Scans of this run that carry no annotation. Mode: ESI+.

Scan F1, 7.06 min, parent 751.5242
strong (>30%): 751.524
weak (<5%): 749.507

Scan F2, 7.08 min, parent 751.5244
strong (>30%): 751.524
weak (<5%): 749.509

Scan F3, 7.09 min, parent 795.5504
strong (>30%): 795.550

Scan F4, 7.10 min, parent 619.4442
strong (>30%): 619.444
medium (5-30%): 540.011
weak (<5%): 331.957 351.963 393.976 413.979 415.976 455.991 475.998 477.994 558.021 617.429

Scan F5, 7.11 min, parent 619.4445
strong (>30%): 619.444
weak (<5%): 331.959 393.974 413.980 415.976 455.992 475.997 477.993 540.011 558.022 617.427

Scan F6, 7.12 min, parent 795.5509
strong (>30%): 795.551

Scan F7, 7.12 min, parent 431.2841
strong (>30%): 429.322 431.283
medium (5-30%): 89.061 428.276 428.777 429.273
weak (<5%): 87.047 119.086 133.087 145.020 189.044 207.054 233.073 234.076 251.076 277.102 406.762

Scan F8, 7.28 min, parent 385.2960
strong (>30%): 385.296
medium (5-30%): 233.071
weak (<5%): 86.061 128.071 145.023 183.079 189.047 205.090 207.052 251.084 277.099 303.116 306.282 340.219 355.219 362.235 365.156 383.270

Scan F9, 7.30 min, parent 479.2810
strong (>30%): 137.001 219.008
medium (5-30%): 173.002 191.013 193.064 200.997 220.011 237.018 275.070 293.080 349.144
weak (<5%): 109.006 138.005 145.007 147.023 175.017 476.313 477.323

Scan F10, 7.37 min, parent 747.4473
strong (>30%): 445.237 446.240
medium (5-30%): 389.174
weak (<5%): 315.100 390.178 447.242

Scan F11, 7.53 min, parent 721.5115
strong (>30%): 721.512
weak (<5%): 337.111 407.188 427.235 444.692 451.267 663.464 664.469 699.710 718.472 719.444 719.495

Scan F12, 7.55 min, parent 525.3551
strong (>30%): 525.354
weak (<5%): 89.060 133.086 191.108 371.248 507.424 522.342 522.871 523.321

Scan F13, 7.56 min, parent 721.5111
strong (>30%): 721.511
medium (5-30%): 337.107 380.316 407.188
weak (<5%): 184.076 338.107 365.139 366.141 369.303 381.316 599.368 663.473 699.380 700.043 700.382 718.433 718.488 719.052 719.435

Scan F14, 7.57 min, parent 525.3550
strong (>30%): 525.355
medium (5-30%): 177.114
weak (<5%): 89.062 133.086 273.181 327.204 522.340 523.304

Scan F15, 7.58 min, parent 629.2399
strong (>30%): 261.112 629.239
medium (5-30%): 262.115 409.128 410.129 507.200
weak (<5%): 133.089 140.071 163.072 164.082 185.060 189.019 243.102 261.077 287.093 337.101 389.197 411.135 508.208 509.209 626.009 626.333 626.370 627.388

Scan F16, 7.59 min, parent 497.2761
strong (>30%): 497.276
medium (5-30%): 441.214
weak (<5%): 267.167 285.179 293.138 295.153 311.073 321.134 339.147 367.139 367.212 385.150 395.206 396.211 423.203 424.205 442.215 443.220 495.355

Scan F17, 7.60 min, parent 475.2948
strong (>30%): 141.020 159.031 169.015 187.025
medium (5-30%): 123.008 170.019 197.010 197.083 215.020
weak (<5%): 95.086 113.024 124.012 125.026 142.024 151.004 159.121 160.034 171.021 179.000 188.028 198.012 225.079 243.090 271.090 303.183 472.334 473.330

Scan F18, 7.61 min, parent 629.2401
strong (>30%): 629.240
medium (5-30%): 261.112 262.119 409.129 410.135 507.203
weak (<5%): 133.088 139.078 163.079 189.017 263.123 287.095 288.091 337.113 385.172 411.132 413.285 508.214 509.207 626.015 626.346 626.414 626.671 627.301 627.454

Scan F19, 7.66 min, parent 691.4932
strong (>30%): 691.497
weak (<5%): 184.072 261.120 355.284 365.136 631.422 688.353 689.406 689.464 689.928

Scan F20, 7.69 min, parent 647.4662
strong (>30%): 647.472
medium (5-30%): 337.108
weak (<5%): 132.089 167.073 333.205 338.112 451.231 525.231 531.266 589.426 644.409 644.458 645.247 645.353 645.446

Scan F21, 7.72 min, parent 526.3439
strong (>30%): 524.346 526.343
medium (5-30%): 93.072 319.113 375.175 376.181 487.338 509.323 523.314
weak (<5%): 523.408

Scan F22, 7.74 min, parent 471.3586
strong (>30%): 383.336 453.340 454.344
medium (5-30%): 229.160 367.299 384.337 425.343 426.342 435.331 455.346
weak (<5%): 95.086 123.081 133.100 135.117 245.188 257.231 269.224 271.214 339.271 340.279 347.279 351.268 365.317 366.303 389.330 427.351 436.339 451.323 469.332

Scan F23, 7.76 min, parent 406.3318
strong (>30%): 406.333
medium (5-30%): 149.025 163.153

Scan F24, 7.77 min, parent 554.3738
strong (>30%): 554.375
weak (<5%): 510.286 551.362 552.364

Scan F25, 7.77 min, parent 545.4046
strong (>30%): 545.406
weak (<5%): 117.091 119.087 313.204 331.212 371.240 389.259 429.291 447.300 487.328 505.342 542.377 543.393

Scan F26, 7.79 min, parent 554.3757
strong (>30%): 554.375
weak (<5%): 493.311 495.317 511.314 512.321 517.333 518.329 547.320 551.365 551.875 552.330

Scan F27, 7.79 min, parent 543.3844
strong (>30%): 117.094 157.122 175.134 313.202 331.215 337.110 371.245 389.256 429.286 447.288 487.328 505.309 505.341 541.328 541.368 541.416 543.385

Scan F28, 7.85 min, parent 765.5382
strong (>30%): 765.539
medium (5-30%): 449.310
weak (<5%): 184.072 365.136 450.310 762.480 762.529 763.514

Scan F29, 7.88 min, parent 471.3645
strong (>30%): 251.047 307.111 363.173 369.317 411.327 471.366
medium (5-30%): 351.304 368.310 370.322 389.171 412.329 437.339 469.342
weak (<5%): 147.119 149.135 163.116 187.149 197.018 205.162 213.162 231.178 259.041 333.108 364.173 383.336 393.315 394.329 407.335 413.339 419.243 429.311 453.338 454.340 468.437

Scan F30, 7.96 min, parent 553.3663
strong (>30%): 553.368
medium (5-30%): 550.382 551.385
weak (<5%): 232.981 503.323 517.328 550.629 551.635

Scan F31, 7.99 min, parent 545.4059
strong (>30%): 545.404
medium (5-30%): 337.109 543.383
weak (<5%): 479.349 507.302 542.321

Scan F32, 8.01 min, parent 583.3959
strong (>30%): 583.396
weak (<5%): 123.119 365.141 463.208 523.337 580.893 581.295 581.364

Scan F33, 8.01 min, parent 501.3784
strong (>30%): 501.376
medium (5-30%): 271.151 499.366
weak (<5%): 411.372 463.322 498.276 498.355

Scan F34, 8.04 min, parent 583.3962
strong (>30%): 583.395
weak (<5%): 580.395

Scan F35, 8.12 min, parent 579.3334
strong (>30%): 180.991 235.002 262.997
medium (5-30%): 162.981 216.992 219.007 237.054 244.987 264.001 319.060 375.122 449.196
weak (<5%): 134.986 145.006 152.996 181.995 188.997 191.013 199.002 236.006 245.991 275.070 291.065 293.118 337.070 393.134

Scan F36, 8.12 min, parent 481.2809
strong (>30%): 481.280
medium (5-30%): 425.217 479.337
weak (<5%): 310.329 424.333

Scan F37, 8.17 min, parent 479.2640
strong (>30%): 423.201 479.264
medium (5-30%): 367.137 424.206 477.342
weak (<5%): 463.325 476.343 477.397

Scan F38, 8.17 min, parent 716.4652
strong (>30%): 716.465
weak (<5%): 125.002 133.088 184.075 283.264 713.486 714.386 714.465 714.901

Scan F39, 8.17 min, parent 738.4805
strong (>30%): 735.528 736.530 738.481
medium (5-30%): 736.417
weak (<5%): 133.087 337.111 736.907

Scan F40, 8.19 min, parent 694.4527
strong (>30%): 694.452
medium (5-30%): 691.501 692.504
weak (<5%): 184.076 283.265 337.105 691.391 692.385 692.445 692.881

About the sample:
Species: Homo sapiens
Acquired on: maXis
Preparation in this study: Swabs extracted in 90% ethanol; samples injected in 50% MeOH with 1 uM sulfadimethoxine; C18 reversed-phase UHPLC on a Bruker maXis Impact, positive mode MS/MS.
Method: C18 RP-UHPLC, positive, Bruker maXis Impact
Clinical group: pregnant
Treatment: before probiotic supplement
Material: rectal swab
Dataset: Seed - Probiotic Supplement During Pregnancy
